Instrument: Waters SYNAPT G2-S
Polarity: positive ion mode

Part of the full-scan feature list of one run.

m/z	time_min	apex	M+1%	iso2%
297.168	4.60	4.6e2	-	-
136.922	4.60	4.5e2	-	-
272.149	4.60	4.2e2	-	-
230.154	4.60	3.9e2	-	-
168.103	4.62	5.1e2	-	-
109.101	4.62	3.9e2	-	-
150.092	4.64	1.1e3	-	-
231.138	4.64	4.1e2	-	-
181.124	4.64	3.6e2	-	-
285.076	4.67	1.5e3	-	-
139.039	4.67	6.3e2	-	-
175.147	4.69	4.9e2	-	-
353.035	4.69	4.8e2	-	-
425.157	4.69	3.9e2	-	-
200.128	4.71	2.8e3	15	-
467.094	4.71	1.2e3	-	-
193.159	4.71	6.8e2	-	-
125.096	4.71	6.6e2	-	-
175.149	4.71	6.6e2	-	-
409.182	4.71	5.8e2	25	-
233.151	4.71	4.9e2	-	-
415.131	4.71	4.4e2	-	-
133.102	4.71	4.1e2	-	-
147.117	4.71	3.9e2	-	-
192.048	4.72	1.1e3	-	-
201.149	4.72	7.9e2	-	-
399.164	4.72	6.3e2	-	-
447.090	4.72	6.1e2	-	-
222.111	4.72	5.7e2	-	-
376.999	4.72	4.9e2	-	-
260.073	4.74	1.1e3	-	-
164.107	4.74	4.3e2	-	-
278.086	4.76	6.6e2	-	-
137.060	4.76	3.9e2	-	-
253.155	4.78	2.1e3	13	-
239.059	4.78	1.7e3	-	-
327.123	4.78	1.7e3	19	-
285.112	4.78	7.7e2	-	-
275.091	4.78	7.1e2	-	-
397.126	4.78	6.9e2	-	-
223.094	4.78	6.7e2	-	-
451.122	4.78	6.6e2	33	-
299.090	4.78	5.9e2	-	-
249.147	4.78	4.9e2	-	-
383.017	4.79	3.6e2	-	-
238.076	4.81	4.8e2	-	-
396.237	4.81	3.7e2	-	-
149.060	4.84	1.9e3	9	-
345.190	4.84	5.5e2	-	-
267.134	4.87	6.9e2	-	-
286.201	4.87	5.7e2	-	-
226.053	4.89	8.1e2	-	-
473.229	4.89	5.4e2	-	-
305.084	4.91	5.2e2	-	-
289.107	4.92	6.1e2	-	-
360.238	4.92	3.9e2	-	-
475.123	4.94	1.1e3	-	-
417.154	4.94	1.1e3	-	-
299.091	4.94	8.8e2	-	-
233.119	4.94	6.5e2	26	-
164.107	4.96	1.1e3	-	-
232.095	4.96	7.6e2	-	-
463.183	4.96	4.9e2	-	-
182.118	4.96	4.8e2	-	-
153.055	4.98	4.1e2	-	-
441.200	4.98	3.6e2	-	-
150.092	4.99	1.2e3	-	-
194.118	4.99	8.8e2	-	-
411.162	4.99	6.1e2	-	-
130.065	4.99	5.6e2	-	-
191.107	4.99	4.0e2	-	-
445.204	5.01	1.1e3	-	-
440.249	5.01	1.1e3	-	-
252.124	5.01	6.0e2	-	-
391.226	5.01	3.6e2	-	-
200.128	5.03	3.8e3	12	-
230.117	5.03	1.5e3	26	-
125.096	5.03	7.1e2	-	-
222.111	5.03	6.7e2	-	-
298.201	5.03	4.0e2	-	-
462.232	5.04	4.6e2	-	-
291.131	5.04	3.7e2	-	-
163.112	5.04	3.7e2	-	-
396.237	5.06	2.8e3	29	-
209.116	5.06	1.2e3	16	-
237.148	5.08	9.5e2	-	-
267.157	5.08	8.2e2	-	-
219.138	5.08	7.3e2	-	-
433.174	5.08	5.7e2	-	-
411.192	5.08	5.1e2	-	-
301.107	5.10	1.5e3	-	-
342.227	5.10	1.0e3	-	-
295.152	5.10	4.8e2	-	-
311.146	5.10	3.9e2	-	-
443.194	5.11	1.4e3	-	-
458.160	5.11	4.7e2	-	-
225.110	5.14	5.1e3	9	-
241.075	5.14	2.5e3	10	-
223.064	5.14	4.5e2	-	-
316.072	5.14	4.2e2	-	-
235.132	5.14	4.1e2	-	-
240.160	5.18	4.0e3	-	-
280.152	5.18	2.1e3	-	-
374.253	5.18	1.5e3	-	-
165.127	5.18	5.9e2	-	-
147.117	5.18	5.3e2	-	-
415.193	5.18	3.6e2	-	-
447.127	5.19	1.4e3	-	-
271.096	5.21	2.2e3	-	-
144.993	5.21	6.0e2	-	-
125.987	5.21	3.8e2	-	-
307.058	5.24	1.5e3	-	-
144.992	5.24	8.7e2	-	-
113.964	5.28	4.9e2	-	-
505.095	5.30	1.4e3	-	-
527.168	5.30	5.1e2	-	-
308.146	5.31	9.7e2	-	-
211.169	5.33	4.0e3	-	-
175.148	5.33	2.9e3	-	-
121.101	5.33	1.9e3	-	-
139.112	5.33	8.7e2	-	-
125.096	5.33	4.6e2	-	-
316.071	5.33	3.8e2	-	-
241.075	5.35	2.9e3	-	-
443.194	5.35	2.9e3	-	-
344.150	5.35	1.6e3	-	-
267.136	5.35	1.6e3	-	-
107.086	5.35	4.6e2	-	-
225.110	5.36	5.9e3	-	-
301.107	5.36	1.5e3	-	-
247.092	5.36	1.3e3	-	-
325.107	5.36	9.7e2	-	-
153.023	5.36	6.7e2	-	-
301.071	5.38	2.2e3	-	-
223.131	5.38	5.7e2	-	-
291.120	5.41	2.4e3	-	-
295.152	5.41	9.2e2	-	-
237.149	5.41	7.6e2	-	-
235.133	5.41	7.0e2	-	-
251.127	5.43	2.3e3	-	-
457.109	5.44	6.2e3	-	-
165.055	5.44	4.8e3	-	-
121.065	5.44	3.7e3	-	-
137.060	5.44	1.7e3	-	-
339.053	5.48	3.8e3	21	-
270.170	5.48	2.0e3	-	-
221.153	5.48	6.5e2	-	-
203.001	5.48	5.4e2	-	-
266.138	5.50	1.6e3	-	-
372.167	5.50	1.5e3	-	-
198.113	5.50	1.1e3	-	-
727.362	5.50	8.7e2	-	-
224.165	5.50	8.6e2	-	-
345.156	5.50	5.8e2	-	-
263.164	5.53	5.2e2	-	-
325.212	5.55	3.4e3	-	-
213.021	5.55	1.2e3	-	-
289.107	5.56	3.6e3	-	-
235.132	5.56	1.9e3	-	-
193.121	5.56	1.1e3	-	-
237.148	5.56	1.1e3	-	-
372.237	5.56	7.7e2	-	-
382.996	5.56	4.2e2	-	-
123.044	5.58	6.6e3	10	-
421.037	5.58	2.3e3	-	-
149.060	5.58	9.6e2	-	-
376.976	5.58	6.6e2	-	-
361.005	5.60	5.2e3	16	-
210.186	5.60	2.1e3	-	-
700.082	5.60	1.4e3	-	-
367.022	5.60	1.2e3	-	-
177.164	5.62	4.4e3	-	-
195.174	5.62	2.9e3	-	-
1035.264	5.62	7.0e2	-	-
107.050	5.63	2.8e3	-	-
411.198	5.63	1.6e3	-	-
265.083	5.63	1.4e3	-	-
107.086	5.63	7.0e2	-	-
413.214	5.65	3.6e3	-	-
235.169	5.65	6.3e2	-	-
411.162	5.68	4.4e3	-	-
209.117	5.68	3.9e3	-	-
133.065	5.68	2.6e3	-	-
149.096	5.68	1.9e3	-	-
244.105	5.68	1.7e3	-	-
191.143	5.68	6.9e2	-	-
253.143	5.68	6.7e2	-	-
247.132	5.68	6.3e2	-	-
105.070	5.68	5.7e2	-	-
121.102	5.70	1.2e3	-	-
236.168	5.70	9.5e2	-	-
175.148	5.70	7.6e2	-	-
195.138	5.70	6.9e2	-	-
119.086	5.70	5.5e2	-	-
266.137	5.71	5.1e3	-	-
301.070	5.71	4.8e3	-	-
226.144	5.71	2.4e3	-	-
127.112	5.71	2.4e3	-	-
278.137	5.71	2.1e3	-	-
267.196	5.71	1.3e3	-	-
263.164	5.71	9.9e2	-	-
151.112	5.73	1.2e3	-	-
218.118	5.73	5.2e2	-	-
279.158	5.75	3.0e3	-	-
315.086	5.75	2.2e3	-	-
221.154	5.75	1.4e3	-	-
133.102	5.75	9.9e2	-	-
295.151	5.76	2.2e3	-	-
109.102	5.76	1.3e3	-	-
219.138	5.76	1.2e3	-	-
394.149	5.82	4.8e3	-	-
1103.722	5.83	8.9e3	-	-
1099.786	5.83	8.9e3	228	-
1035.680	5.83	5.9e3	-	-
1107.369	5.85	9.0e3	-	-
1107.134	5.85	8.6e3	-	-
984.064	5.85	8.6e3	-	-
984.175	5.85	8.1e3	-	-
1045.850	5.85	7.7e3	-	-
1037.348	5.85	7.6e3	-	-
984.120	5.85	6.7e3	-	-
1176.205	5.85	6.6e3	-	-
1107.782	5.85	6.5e3	-	-
1036.133	5.85	6.4e3	-	-
1108.016	5.85	6.3e3	-	-
1046.516	5.85	5.7e3	-	-
1107.252	5.87	8.5e3	-	-
1045.737	5.87	8.4e3	68	-
1038.463	5.87	8.0e3	185	-
1122.134	5.87	7.8e3	-	-
1045.792	5.87	7.2e3	82	-
1046.072	5.87	6.9e3	-	-
1109.195	5.87	6.9e3	-	-
1099.006	5.87	6.7e3	-	-
1106.954	5.87	6.4e3	-	-
1177.268	5.87	6.4e3	-	-
1122.077	5.87	6.2e3	-	-
1106.365	5.87	6.0e3	-	-
1122.193	5.87	5.9e3	-	-
1122.254	5.87	5.5e3	-	-
1098.887	5.87	5.4e3	-	-
1176.639	5.88	8.5e3	-	-
936.012	5.88	8.5e3	-	-
1168.197	5.88	7.5e3	-	-
1107.486	5.88	7.5e3	-	-
1168.135	5.88	7.0e3	-	-
1106.486	5.88	6.7e3	-	-
1111.080	5.88	6.3e3	-	-
891.347	5.88	5.8e3	-	-
1180.205	5.88	5.8e3	-	-
1106.427	5.88	5.8e3	-	-
1044.902	5.88	5.8e3	-	-
1177.146	5.88	5.6e3	-	-
983.274	5.88	4.9e3	-	-
1038.683	5.90	8.6e3	-	-
1038.517	5.90	7.8e3	-	-
936.864	5.90	7.4e3	-	-
1180.394	5.90	6.1e3	-	-
1175.582	5.90	5.5e3	-	-
1108.134	5.90	5.2e3	-	-
1171.080	5.92	8.1e3	-	-
1176.455	5.92	7.9e3	-	-
982.755	5.92	7.6e3	-	-
1102.311	5.92	7.1e3	-	-
1106.308	5.92	7.1e3	-	-
1107.548	5.92	6.9e3	-	-
1102.368	5.92	6.9e3	-	-
1175.638	5.92	6.9e3	-	-
1176.767	5.92	6.6e3	-	-
1106.546	5.92	5.9e3	-	-
1177.079	5.92	5.8e3	-	-
1037.789	5.92	5.3e3	-	-
1099.653	5.92	5.1e3	-	-
1110.840	5.95	7.6e3	-	-
1102.427	5.95	7.3e3	-	-
1041.073	5.95	6.8e3	-	-
1192.392	5.95	6.3e3	-	-
1176.828	5.95	6.2e3	-	-
1109.429	5.95	5.4e3	-	-
995.280	6.02	7.3e3	-	-
995.334	6.02	4.6e3	-	-
1112.786	6.02	4.4e3	-	-
995.492	6.03	4.1e3	-	-
1191.835	6.07	8.5e3	-	-
1190.709	6.07	7.9e3	-	-
995.544	6.07	3.8e3	-	-
1121.541	6.08	8.0e3	-	-
1117.963	6.14	4.3e3	-	-
1170.261	6.15	5.6e3	-	-
891.865	6.15	1.3e3	-	-
1166.268	6.17	7.7e3	-	-
1057.344	6.17	7.3e3	-	-
1050.808	6.17	4.8e3	-	-
232.134	6.17	4.6e3	-	-
1100.765	6.19	8.6e3	-	-
1170.634	6.19	3.0e3	-	-
1040.739	6.22	8.8e3	-	-
1100.222	6.22	8.8e3	-	-
984.694	6.22	8.2e3	-	-
984.856	6.22	7.6e3	-	-
1037.119	6.22	5.2e3	-	-
982.220	6.22	4.0e3	-	-
1169.377	6.22	3.6e3	-	-
984.953	6.23	1.4e3	-	-
1170.696	6.25	8.1e3	-	-
1169.769	6.25	6.3e3	-	-
1112.194	6.25	4.6e3	-	-
318.136	6.27	6.1e3	-	-
1036.587	6.27	4.8e3	-	-
1169.063	6.28	8.1e3	-	-
1181.453	6.28	8.0e3	-	-
1166.009	6.28	7.0e3	-	-
1181.392	6.28	5.4e3	-	-
1037.182	6.30	4.5e3	-	-
1170.763	6.30	1.9e3	-	-
1112.080	6.30	1.8e3	-	-
936.562	6.34	6.5e3	-	-
1181.786	6.34	6.0e3	-	-
237.148	6.37	7.3e3	-	-
1040.302	6.37	3.6e3	-	-
1101.480	6.37	3.0e3	-	-
1097.893	6.37	2.8e3	-	-
1036.785	6.37	2.4e3	-	-
985.430	6.37	1.8e3	-	-
1169.011	6.37	1.8e3	-	-
984.641	6.37	1.6e3	-	-
985.064	6.37	1.6e3	-	-
984.583	6.37	1.3e3	-	-
1121.723	6.37	8.8e2	-	-
1097.600	6.39	3.5e3	-	-
1039.453	6.39	2.4e3	-	-
1097.478	6.39	2.1e3	-	-
982.377	6.39	1.7e3	-	-
985.009	6.39	1.1e3	-	-
1169.065	6.40	9.0e3	-	-
1181.762	6.40	8.3e3	-	-
1166.073	6.40	7.1e3	-	-
1166.008	6.40	6.5e3	183	-
1112.016	6.40	1.5e3	-	-
1039.619	6.42	8.2e3	-	-
1040.790	6.42	5.0e3	-	-
1169.393	6.42	2.6e3	-	-
1166.574	6.42	2.4e3	-	-
1169.524	6.42	2.0e3	-	-
936.356	6.44	2.0e3	-	-
1097.671	6.46	2.8e3	226	-
1100.417	6.46	2.5e3	-	-
301.071	6.46	2.0e3	-	-
985.746	6.46	1.8e3	-	-
1112.546	6.46	1.7e3	-	-
984.744	6.46	1.5e3	-	-
1112.258	6.48	7.2e3	-	-
1112.187	6.48	6.1e3	-	-
1100.843	6.48	6.0e3	-	-
1101.664	6.48	5.8e3	-	-
1102.009	6.48	5.2e3	-	-
1170.523	6.48	3.2e3	-	-
1036.956	6.48	2.7e3	-	-
936.464	6.48	2.0e3	-	-
1050.414	6.48	1.8e3	-	-
936.508	6.48	1.0e3	-	-
1040.072	6.50	2.1e3	-	-
1181.643	6.50	1.9e3	-	-
1039.397	6.50	1.6e3	-	-
1101.380	6.52	8.9e3	-	-
1100.198	6.52	8.5e3	119	-
1111.958	6.52	5.2e3	-	-
984.695	6.52	1.6e3	-	-
985.011	6.54	1.5e3	-	-
936.254	6.55	8.9e3	-	-
1169.888	6.55	3.1e3	-	-
1039.788	6.55	1.2e3	-	-
1170.576	6.57	1.9e3	-	-
984.578	6.59	6.1e3	-	-
982.431	6.59	5.2e3	-	-
982.325	6.59	2.7e3	-	-
1168.947	6.59	2.2e3	-	-
1100.775	6.59	2.2e3	-	-
1170.701	6.59	1.6e3	-	-
1181.696	6.60	8.1e3	-	-
1101.712	6.60	7.9e3	-	-
1100.593	6.60	7.8e3	-	-
1050.629	6.60	7.8e3	-	-
1100.659	6.60	7.7e3	-	-
1039.720	6.60	7.6e3	97	-
1097.827	6.60	7.1e3	-	-
1036.568	6.60	7.1e3	-	-
1170.137	6.60	6.1e3	-	-
1100.437	6.60	5.9e3	-	-
1040.400	6.60	5.8e3	-	-
1040.566	6.60	5.8e3	-	-
1101.612	6.60	5.4e3	-	-
1112.370	6.60	2.8e3	-	-
985.798	6.60	1.2e3	-	-
1039.286	6.62	5.8e3	-	-
1036.625	6.62	5.6e3	-	-
1050.576	6.62	4.5e3	-	-
1101.727	6.62	2.0e3	-	-
985.485	6.62	1.6e3	-	-
982.479	6.62	1.6e3	-	-
